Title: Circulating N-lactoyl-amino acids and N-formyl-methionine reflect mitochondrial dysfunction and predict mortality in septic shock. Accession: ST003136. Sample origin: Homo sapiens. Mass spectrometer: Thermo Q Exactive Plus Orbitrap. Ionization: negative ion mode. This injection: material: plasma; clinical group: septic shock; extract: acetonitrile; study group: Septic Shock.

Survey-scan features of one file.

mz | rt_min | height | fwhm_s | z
857.519 | 1.61 | 2.2e5 | 4 | -
496.274 | 1.61 | 2.2e5 | 6 | -
128.035 | 1.61 | 1.9e5 | 8 | -
861.550 | 1.61 | 1.9e5 | 4 | -
427.216 | 1.61 | 1.8e5 | 4 | -
453.323 | 1.61 | 1.8e5 | 4 | -
294.081 | 1.61 | 1.8e5 | 4 | -
303.055 | 1.61 | 1.7e5 | 4 | -
431.317 | 1.61 | 1.7e5 | 5 | -
201.150 | 1.61 | 1.6e5 | 4 | -
637.396 | 1.61 | 1.6e5 | 4 | -
510.291 | 1.61 | 1.5e5 | 4 | -
477.323 | 1.61 | 1.5e5 | 6 | -
202.051 | 1.61 | 1.5e5 | 5 | -
461.368 | 1.61 | 1.4e5 | 4 | -
173.118 | 1.61 | 1.4e5 | 7 | -
277.145 | 1.61 | 1.2e5 | 4 | -
451.307 | 1.61 | 1.1e5 | 4 | -
411.203 | 1.61 | 1.1e5 | 4 | -
162.023 | 1.61 | 1.1e5 | 8 | -
733.551 | 1.61 | 1.1e5 | 5 | -
264.093 | 1.61 | 9.7e4 | 8 | -
181.087 | 1.61 | 9.6e4 | 5 | -
278.607 | 1.61 | 8.7e4 | 5 | -
425.291 | 1.61 | 8.5e4 | 5 | -
108.046 | 1.61 | 7.0e4 | 11 | -
145.014 | 1.61 | 6.7e4 | 9 | -
154.051 | 1.61 | 6.3e4 | 8 | -
556.331 | 1.63 | 5.5e5 | 4 | -
134.895 | 1.63 | 5.3e5 | 5 | -
237.077 | 1.63 | 3.8e5 | 11 | -
263.129 | 1.63 | 3.6e5 | 5 | -
138.056 | 1.63 | 2.5e5 | 11 | -
423.239 | 1.63 | 2.0e5 | 5 | -
439.374 | 1.63 | 1.4e5 | 4 | -
167.066 | 1.63 | 8.5e4 | 35 | -
425.112 | 1.63 | 7.8e4 | 15 | -
792.576 | 1.63 | 5.7e4 | 7 | -
247.082 | 1.65 | 6.6e5 | 5 | 1
159.103 | 1.65 | 5.1e5 | 6 | -
161.024 | 1.65 | 1.4e5 | 13 | -
139.088 | 1.65 | 1.3e5 | 11 | -
489.261 | 1.65 | 9.4e4 | 13 | 1
561.271 | 1.65 | 8.9e4 | 5 | -
336.160 | 1.65 | 6.0e4 | 8 | -
374.219 | 1.65 | 5.8e4 | 7 | -
141.092 | 1.67 | 4.6e5 | 15 | 1
565.363 | 1.67 | 4.5e5 | 6 | 1
626.346 | 1.67 | 2.7e5 | 7 | 1
177.040 | 1.67 | 2.2e5 | 17 | -
267.631 | 1.67 | 1.7e5 | 6 | -
157.050 | 1.67 | 1.4e5 | 18 | -
223.798 | 1.67 | 1.3e5 | 20 | -
200.093 | 1.67 | 1.0e5 | 17 | -
584.357 | 1.67 | 1.0e5 | 6 | -
819.553 | 1.67 | 9.6e4 | 17 | 1
462.299 | 1.67 | 8.9e4 | 5 | -
602.347 | 1.69 | 9.1e5 | 5 | 1
563.347 | 1.69 | 5.9e5 | 5 | 1
460.000 | 1.69 | 3.7e5 | 12 | -
458.003 | 1.69 | 3.6e5 | 12 | -
568.362 | 1.69 | 2.3e5 | 6 | -
583.337 | 1.69 | 2.1e5 | 6 | -
585.353 | 1.69 | 1.5e5 | 5 | -
261.631 | 1.69 | 1.5e5 | 7 | 2
255.621 | 1.69 | 1.4e5 | 4 | -
604.362 | 1.69 | 1.4e5 | 6 | -
585.331 | 1.69 | 1.2e5 | 6 | -
397.223 | 1.69 | 1.1e5 | 5 | -
506.326 | 1.69 | 8.5e4 | 4 | -
217.988 | 1.69 | 6.3e4 | 7 | -
605.323 | 1.69 | 4.9e4 | 6 | -
211.098 | 1.69 | 4.4e4 | 8 | -
561.331 | 1.71 | 8.5e5 | 5 | 1
581.321 | 1.71 | 3.1e5 | 7 | 1
436.284 | 1.71 | 1.8e5 | 5 | -
370.135 | 1.71 | 1.7e5 | 5 | 2
504.308 | 1.71 | 1.3e5 | 5 | -
214.833 | 1.71 | 8.6e4 | 7 | -
526.295 | 1.71 | 8.6e4 | 5 | -
212.835 | 1.71 | 7.7e4 | 7 | -
624.388 | 1.71 | 7.5e4 | 5 | -
479.177 | 1.71 | 6.4e4 | 7 | -
566.347 | 1.71 | 4.2e4 | 5 | -
171.020 | 1.71 | 3.8e4 | 12 | -
216.831 | 1.71 | 3.4e4 | 5 | -
159.887 | 1.71 | 3.3e4 | 7 | -
480.310 | 1.73 | 9.3e5 | 6 | 1
557.320 | 1.73 | 8.1e5 | 6 | 1
328.162 | 1.73 | 5.5e5 | 6 | 2
552.331 | 1.73 | 3.7e5 | 6 | 1
540.331 | 1.73 | 2.1e5 | 5 | 1
161.914 | 1.73 | 1.4e5 | 8 | -
512.269 | 1.73 | 1.2e5 | 5 | -
576.331 | 1.73 | 7.7e4 | 5 | -
540.366 | 1.73 | 7.4e4 | 5 | -
409.236 | 1.73 | 7.2e4 | 5 | -
129.007 | 1.73 | 7.2e4 | 12 | -
150.921 | 1.73 | 6.9e4 | 8 | -
225.796 | 1.73 | 6.6e4 | 20 | -
110.976 | 1.73 | 4.9e4 | 10 | -
143.991 | 1.73 | 4.0e4 | 7 | -
152.919 | 1.73 | 3.7e4 | 7 | -
478.294 | 1.75 | 9.6e5 | 6 | 1
114.020 | 1.75 | 6.7e5 | 4 | -
243.899 | 1.75 | 4.4e5 | 6 | -
535.315 | 1.75 | 6.1e4 | 5 | -
847.583 | 1.75 | 6.0e4 | 11 | 1
162.940 | 1.75 | 5.7e4 | 8 | -
555.306 | 1.75 | 5.1e4 | 5 | -
245.895 | 1.77 | 1.7e5 | 6 | -
821.567 | 1.77 | 7.3e4 | 11 | 1
212.909 | 1.77 | 6.5e4 | 5 | -
221.875 | 1.77 | 4.2e4 | 5 | -
498.262 | 1.77 | 4.2e4 | 6 | -
185.890 | 1.77 | 3.8e4 | 6 | -
171.958 | 1.77 | 3.2e4 | 6 | -
452.278 | 1.79 | 4.4e5 | 7 | 1
394.056 | 1.79 | 1.0e5 | 9 | -
399.034 | 1.79 | 7.7e4 | 9 | -
191.056 | 1.79 | 6.7e4 | 10 | -
214.033 | 1.79 | 3.3e4 | 6 | -
263.023 | 1.81 | 1.8e5 | 13 | -
164.035 | 1.81 | 1.5e5 | 28 | -
526.315 | 1.81 | 6.7e4 | 6 | -
240.036 | 1.81 | 6.5e4 | 8 | -
213.125 | 1.81 | 6.0e4 | 13 | -
764.556 | 1.81 | 5.4e4 | 5 | -
411.202 | 1.81 | 3.8e4 | 12 | -
104.026 | 1.81 | 3.2e4 | 12 | -
463.306 | 1.83 | 1.9e5 | 16 | -
129.031 | 1.83 | 1.8e5 | 8 | -
153.019 | 1.83 | 1.3e5 | 14 | -
885.549 | 1.83 | 1.1e5 | 6 | 1
166.014 | 1.83 | 9.0e4 | 15 | -
395.006 | 1.83 | 5.7e4 | 5 | -
307.104 | 1.83 | 5.1e4 | 6 | -
733.550 | 1.83 | 4.6e4 | 5 | -
483.223 | 1.83 | 4.5e4 | 5 | -
164.018 | 1.83 | 3.9e4 | 7 | -
423.276 | 1.83 | 3.5e4 | 8 | -
134.007 | 1.85 | 9.6e5 | 13 | 1
117.030 | 1.85 | 6.2e5 | 12 | -
89.025 | 1.85 | 4.6e5 | 27 | -
92.035 | 1.85 | 3.4e5 | 29 | -
438.137 | 1.85 | 2.3e5 | 8 | 1
179.995 | 1.85 | 1.5e5 | 11 | -
133.051 | 1.85 | 1.4e5 | 11 | -
268.998 | 1.85 | 7.5e4 | 13 | -
331.061 | 1.85 | 6.5e4 | 11 | -
223.985 | 1.85 | 6.1e4 | 9 | -
115.003 | 1.85 | 5.4e4 | 13 | -
148.019 | 1.85 | 5.3e4 | 12 | -
751.173 | 1.85 | 5.2e4 | 6 | -
749.175 | 1.85 | 5.1e4 | 10 | -
169.018 | 1.85 | 4.4e4 | 9 | -
102.038 | 1.85 | 3.7e4 | 19 | -
108.020 | 1.85 | 3.7e4 | 15 | -
120.057 | 1.85 | 3.6e4 | 22 | -
129.106 | 1.85 | 3.5e4 | 9 | -
471.198 | 1.87 | 9.0e5 | 11 | 1
207.066 | 1.87 | 5.2e5 | 16 | 1
116.043 | 1.87 | 4.7e5 | 5 | -
336.038 | 1.87 | 3.7e5 | 13 | -
163.076 | 1.87 | 1.2e5 | 9 | -
221.801 | 1.87 | 1.0e5 | 20 | -
488.160 | 1.87 | 9.2e4 | 10 | -
243.056 | 1.87 | 8.7e4 | 12 | -
338.034 | 1.87 | 6.3e4 | 13 | -
150.002 | 1.87 | 4.1e4 | 20 | -
195.103 | 1.87 | 3.3e4 | 13 | -
78.595 | 1.89 | 4.5e5 | 7 | -
113.097 | 1.89 | 2.2e5 | 14 | -
353.387 | 1.89 | 1.6e5 | 8 | -
249.113 | 1.89 | 8.2e4 | 12 | -
156.998 | 1.89 | 4.3e4 | 14 | -
85.005 | 1.91 | 7.9e5 | 32 | -
123.902 | 1.91 | 6.8e5 | 8 | -
133.992 | 1.91 | 4.0e5 | 12 | -
222.992 | 1.91 | 1.3e5 | 12 | -
158.871 | 1.91 | 1.1e5 | 9 | -
164.986 | 1.91 | 8.0e4 | 13 | -
199.109 | 1.91 | 6.5e4 | 14 | -
237.062 | 1.91 | 4.8e4 | 8 | -
83.036 | 1.91 | 4.4e4 | 8 | -
96.960 | 1.91 | 4.4e4 | 13 | -
80.965 | 1.91 | 4.4e4 | 9 | -
211.030 | 1.91 | 4.3e4 | 7 | -
119.035 | 1.93 | 4.4e5 | 36 | -
168.981 | 1.93 | 4.0e5 | 13 | -
223.055 | 1.93 | 2.0e5 | 16 | -
103.004 | 1.93 | 1.8e5 | 8 | -
171.103 | 1.93 | 1.6e5 | 35 | -
145.087 | 1.93 | 1.3e5 | 22 | -
353.081 | 1.93 | 9.4e4 | 19 | -
197.043 | 1.93 | 8.3e4 | 13 | -
690.207 | 1.93 | 7.4e4 | 7 | -
353.113 | 1.93 | 6.9e4 | 9 | -
281.160 | 1.93 | 6.3e4 | 12 | -
219.015 | 1.93 | 4.2e4 | 12 | -
126.019 | 1.93 | 3.7e4 | 12 | -
175.025 | 1.94 | 1.9e5 | 32 | -
125.900 | 1.94 | 1.9e5 | 12 | -
221.039 | 1.94 | 1.6e5 | 15 | -
436.167 | 1.94 | 7.5e4 | 32 | -
531.209 | 1.94 | 7.3e4 | 10 | -
172.958 | 1.94 | 4.8e4 | 24 | -
144.030 | 1.94 | 4.3e4 | 12 | -
233.093 | 1.94 | 3.9e4 | 13 | -
131.035 | 1.94 | 3.7e4 | 20 | -
369.213 | 1.96 | 4.8e5 | 15 | -
453.086 | 1.96 | 3.1e5 | 14 | 1
325.187 | 1.96 | 2.7e5 | 14 | 1
283.076 | 1.96 | 1.7e5 | 16 | -
116.080 | 1.96 | 1.6e5 | 14 | -
353.379 | 1.96 | 1.6e5 | 9 | -
503.271 | 1.96 | 1.5e5 | 14 | -
589.326 | 1.96 | 1.1e5 | 16 | -
271.094 | 1.96 | 9.4e4 | 9 | -
297.155 | 1.96 | 9.0e4 | 14 | -
160.868 | 1.96 | 7.5e4 | 8 | -
143.035 | 1.96 | 6.2e4 | 19 | -
405.191 | 1.96 | 6.1e4 | 8 | -
121.041 | 1.96 | 5.8e4 | 10 | -
509.169 | 1.96 | 4.2e4 | 10 | -
206.043 | 1.96 | 3.4e4 | 16 | -
817.474 | 1.96 | 3.1e4 | 12 | -
456.245 | 1.98 | 9.1e5 | 16 | 1
413.239 | 1.98 | 5.8e5 | 16 | 1
253.072 | 1.98 | 4.5e5 | 12 | 1
78.706 | 1.98 | 3.7e5 | 8 | -
501.292 | 1.98 | 3.3e5 | 16 | 1
161.045 | 1.98 | 2.7e5 | 15 | -
415.218 | 1.98 | 1.5e5 | 15 | -
375.144 | 1.98 | 1.2e5 | 14 | -
457.171 | 1.98 | 1.2e5 | 8 | -
78.818 | 1.98 | 8.2e4 | 5 | -
493.242 | 1.98 | 6.3e4 | 8 | -
449.216 | 1.98 | 5.9e4 | 14 | -
411.120 | 1.98 | 5.9e4 | 12 | -
453.117 | 1.98 | 5.2e4 | 9 | -
177.124 | 1.98 | 4.7e4 | 8 | -
213.078 | 1.98 | 4.2e4 | 23 | -
341.182 | 2.00 | 9.3e5 | 14 | 1
353.143 | 2.00 | 9.3e5 | 31 | 1
412.219 | 2.00 | 6.6e5 | 15 | -
92.035 | 2.00 | 3.6e5 | 30 | -
729.311 | 2.00 | 3.4e5 | 12 | 1
437.143 | 2.00 | 3.0e5 | 15 | -
650.369 | 2.00 | 2.4e5 | 17 | -
221.067 | 2.00 | 2.4e5 | 13 | -
78.593 | 2.00 | 2.1e5 | 7 | -
545.319 | 2.00 | 1.9e5 | 16 | 1
353.125 | 2.00 | 1.9e5 | 31 | -
607.345 | 2.00 | 1.5e5 | 21 | -
632.350 | 2.00 | 1.5e5 | 23 | 1
242.176 | 2.00 | 1.3e5 | 21 | -
178.815 | 2.00 | 1.0e5 | 6 | -
465.704 | 2.00 | 9.2e4 | 10 | -
371.192 | 2.00 | 7.6e4 | 9 | -
584.383 | 2.00 | 6.9e4 | 27 | -
337.122 | 2.00 | 6.0e4 | 14 | -
227.129 | 2.00 | 5.1e4 | 9 | -
123.056 | 2.00 | 4.9e4 | 28 | -
165.019 | 2.00 | 3.7e4 | 9 | -
500.271 | 2.02 | 9.5e5 | 16 | 1
544.298 | 2.02 | 7.1e5 | 17 | 1
85.004 | 2.02 | 5.8e5 | 7 | -
457.266 | 2.02 | 5.7e5 | 16 | 1
89.025 | 2.02 | 4.8e5 | 17 | -
93.035 | 2.02 | 4.0e5 | 9 | -
179.035 | 2.02 | 3.3e5 | 19 | 1
459.245 | 2.02 | 1.6e5 | 13 | -
368.192 | 2.02 | 1.5e5 | 16 | -
547.298 | 2.02 | 1.1e5 | 10 | -
163.051 | 2.02 | 7.7e4 | 12 | -
127.076 | 2.02 | 6.9e4 | 26 | -
136.991 | 2.02 | 6.3e4 | 13 | -
714.318 | 2.02 | 5.6e4 | 17 | -
391.286 | 2.02 | 5.5e4 | 9 | -
582.342 | 2.02 | 5.4e4 | 30 | -
142.087 | 2.02 | 4.8e4 | 10 | -
239.049 | 2.02 | 4.7e4 | 12 | -
88.417 | 2.02 | 3.4e4 | 9 | -
142.917 | 2.04 | 6.2e5 | 3 | -
588.324 | 2.04 | 4.0e5 | 18 | -
715.314 | 2.04 | 1.8e5 | 32 | -
117.019 | 2.04 | 1.8e5 | 31 | -
370.217 | 2.04 | 1.2e5 | 15 | -
885.549 | 2.04 | 1.1e5 | 9 | -
876.523 | 2.04 | 7.4e4 | 24 | -
589.346 | 2.04 | 6.8e4 | 15 | -
353.179 | 2.06 | 6.6e5 | 28 | 1
167.852 | 2.06 | 5.4e5 | 16 | -
83.025 | 2.06 | 5.2e5 | 16 | -
433.112 | 2.06 | 2.9e5 | 14 | -
171.848 | 2.06 | 2.4e5 | 15 | -
115.044 | 2.06 | 1.4e5 | 15 | -
125.036 | 2.06 | 1.3e5 | 12 | -
226.761 | 2.06 | 1.2e5 | 17 | -
651.372 | 2.06 | 8.4e4 | 15 | -
352.934 | 2.06 | 8.2e4 | 7 | -
419.047 | 2.06 | 6.5e4 | 12 | -
561.276 | 2.06 | 4.6e4 | 9 | -
185.155 | 2.06 | 3.8e4 | 9 | -
248.768 | 2.08 | 2.8e5 | 13 | -
352.940 | 2.08 | 2.4e5 | 16 | -
250.766 | 2.08 | 2.2e5 | 14 | -
147.045 | 2.08 | 2.2e5 | 20 | -
179.844 | 2.08 | 1.6e5 | 13 | -
413.223 | 2.08 | 1.2e5 | 16 | -
152.043 | 2.08 | 1.2e5 | 22 | -
676.376 | 2.08 | 8.2e4 | 20 | -
495.163 | 2.08 | 8.1e4 | 8 | -
432.787 | 2.08 | 7.7e4 | 7 | -
604.281 | 2.08 | 6.3e4 | 9 | -
604.360 | 2.08 | 5.2e4 | 17 | -
181.087 | 2.08 | 4.4e4 | 16 | -
134.047 | 2.08 | 4.4e4 | 22 | -
649.365 | 2.10 | 7.0e5 | 21 | -
606.343 | 2.10 | 6.0e5 | 20 | -
224.763 | 2.10 | 4.9e5 | 17 | -
435.117 | 2.10 | 2.9e5 | 7 | -
210.104 | 2.10 | 2.3e5 | 17 | -
136.040 | 2.10 | 2.0e5 | 15 | -
181.842 | 2.10 | 1.9e5 | 13 | -
375.605 | 2.10 | 1.6e5 | 8 | -
317.099 | 2.10 | 1.1e5 | 12 | -
246.770 | 2.10 | 1.1e5 | 13 | -
108.274 | 2.10 | 9.7e4 | 14 | -
78.917 | 2.10 | 9.0e4 | 13 | -
493.166 | 2.10 | 8.3e4 | 5 | -
162.841 | 2.10 | 7.3e4 | 8 | -
561.270 | 2.10 | 6.1e4 | 10 | -
158.845 | 2.10 | 5.3e4 | 6 | -
502.278 | 2.10 | 4.7e4 | 14 | -
72.154 | 2.10 | 4.5e4 | 17 | -
142.917 | 2.12 | 9.8e5 | 10 | -
72.993 | 2.12 | 8.0e5 | 7 | -
169.850 | 2.12 | 7.2e5 | 15 | -
222.765 | 2.12 | 6.8e5 | 16 | -
93.035 | 2.12 | 3.6e5 | 6 | -
353.190 | 2.12 | 3.5e5 | 30 | 1
693.391 | 2.12 | 2.5e5 | 21 | -
184.823 | 2.12 | 1.9e5 | 10 | -
602.347 | 2.12 | 1.8e5 | 28 | -
117.046 | 2.12 | 1.5e5 | 15 | -
85.030 | 2.12 | 1.4e5 | 41 | -
186.077 | 2.12 | 1.1e5 | 25 | -
537.192 | 2.12 | 1.1e5 | 8 | -
539.190 | 2.12 | 1.0e5 | 7 | -
337.004 | 2.12 | 1.0e5 | 12 | -
581.218 | 2.12 | 9.9e4 | 9 | -
600.249 | 2.12 | 9.7e4 | 13 | -
451.138 | 2.12 | 9.6e4 | 28 | -
207.087 | 2.12 | 9.4e4 | 10 | -
108.773 | 2.12 | 9.2e4 | 15 | -
598.252 | 2.12 | 9.0e4 | 12 | -
583.216 | 2.12 | 8.8e4 | 10 | -
627.242 | 2.12 | 7.0e4 | 8 | -
353.215 | 2.12 | 6.7e4 | 8 | -
252.764 | 2.12 | 6.6e4 | 8 | -
209.118 | 2.12 | 5.9e4 | 9 | -
370.637 | 2.12 | 5.2e4 | 20 | -
591.325 | 2.12 | 5.2e4 | 15 | -
201.113 | 2.12 | 4.2e4 | 13 | -
198.799 | 2.12 | 4.0e4 | 7 | -
97.520 | 2.12 | 3.9e4 | 14 | -
84.029 | 2.12 | 3.8e4 | 7 | -
140.919 | 2.14 | 9.0e5 | 14 | -
115.004 | 2.14 | 4.7e5 | 14 | -
182.825 | 2.14 | 3.7e5 | 12 | -
455.069 | 2.14 | 2.6e5 | 16 | 1
574.251 | 2.14 | 2.6e5 | 10 | 1
103.040 | 2.14 | 2.5e5 | 20 | -
71.014 | 2.14 | 2.2e5 | 28 | -
180.827 | 2.14 | 1.9e5 | 13 | -
117.056 | 2.14 | 1.5e5 | 10 | -
160.843 | 2.14 | 1.3e5 | 8 | -
435.125 | 2.14 | 1.3e5 | 7 | -
353.203 | 2.14 | 1.2e5 | 28 | -
200.129 | 2.14 | 7.9e4 | 24 | -
190.051 | 2.14 | 7.3e4 | 23 | -
99.045 | 2.14 | 6.8e4 | 13 | -
270.125 | 2.14 | 6.7e4 | 17 | -
182.840 | 2.14 | 5.4e4 | 12 | -
88.543 | 2.14 | 4.9e4 | 29 | -
177.869 | 2.14 | 4.6e4 | 7 | -
256.949 | 2.14 | 3.9e4 | 9 | -
97.733 | 2.14 | 3.7e4 | 14 | -
73.030 | 2.16 | 9.3e5 | 51 | 1
100.004 | 2.16 | 4.4e5 | 17 | -
147.066 | 2.16 | 3.9e5 | 10 | -
131.071 | 2.16 | 2.0e5 | 5 | -
257.078 | 2.16 | 1.3e5 | 13 | -
385.063 | 2.16 | 1.1e5 | 14 | -
176.850 | 2.16 | 8.9e4 | 9 | -
339.002 | 2.16 | 8.3e4 | 10 | -
602.284 | 2.16 | 6.6e4 | 9 | -
336.160 | 2.16 | 6.3e4 | 9 | -
